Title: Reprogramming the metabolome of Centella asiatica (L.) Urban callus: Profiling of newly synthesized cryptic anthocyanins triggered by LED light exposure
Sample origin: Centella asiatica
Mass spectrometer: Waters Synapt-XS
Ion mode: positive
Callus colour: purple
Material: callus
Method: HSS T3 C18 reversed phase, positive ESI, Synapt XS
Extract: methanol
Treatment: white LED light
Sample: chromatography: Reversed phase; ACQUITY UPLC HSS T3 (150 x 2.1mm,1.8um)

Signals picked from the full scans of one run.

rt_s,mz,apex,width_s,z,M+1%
133,279.180,2.2e2,3,-,-
134,256.183,1.9e2,2,-,-
134,200.006,2.1e2,4,-,-
135,166.066,1.9e2,2,-,-
135,194.144,3.4e2,4,-,-
135,184.077,5.7e2,3,-,-
135,158.017,2.7e2,10,-,-
135,195.130,3.2e2,3,-,-
135,158.975,3.2e2,5,-,-
136,354.311,2.1e2,2,-,-
137,256.194,2.0e2,3,-,-
137,187.145,1.8e2,2,-,-
137,234.111,2.1e2,2,-,-
138,422.252,4.8e2,4,1,27
138,255.118,2.7e2,3,-,-
138,190.125,2.1e2,4,-,-
139,422.248,4.3e2,2,-,-
139,200.004,2.0e2,3,-,-
139,224.148,3.2e2,20,-,-
139,226.176,2.1e2,1,-,-
139,279.183,1.9e2,2,-,-
140,294.181,4.0e2,4,-,-
140,255.122,3.6e2,4,-,-
141,298.139,2.6e2,4,-,-
142,234.117,3.0e2,5,-,-
142,190.124,2.2e2,1,-,-
142,259.001,2.2e2,6,-,-
143,298.142,3.0e2,2,-,-
143,189.140,2.9e2,3,-,-
143,298.138,4.3e2,1,-,-
143,202.046,3.4e2,1,-,-
144,299.018,2.2e2,3,-,-
144,268.163,1.9e2,4,-,-
144,289.995,2.0e2,5,-,-
145,230.043,2.1e2,2,-,-
145,354.317,2.1e2,2,-,-
145,354.310,2.1e2,3,-,-
146,212.120,3.2e2,2,-,-
147,279.183,1.9e2,11,-,-
148,280.120,3.7e2,4,-,-
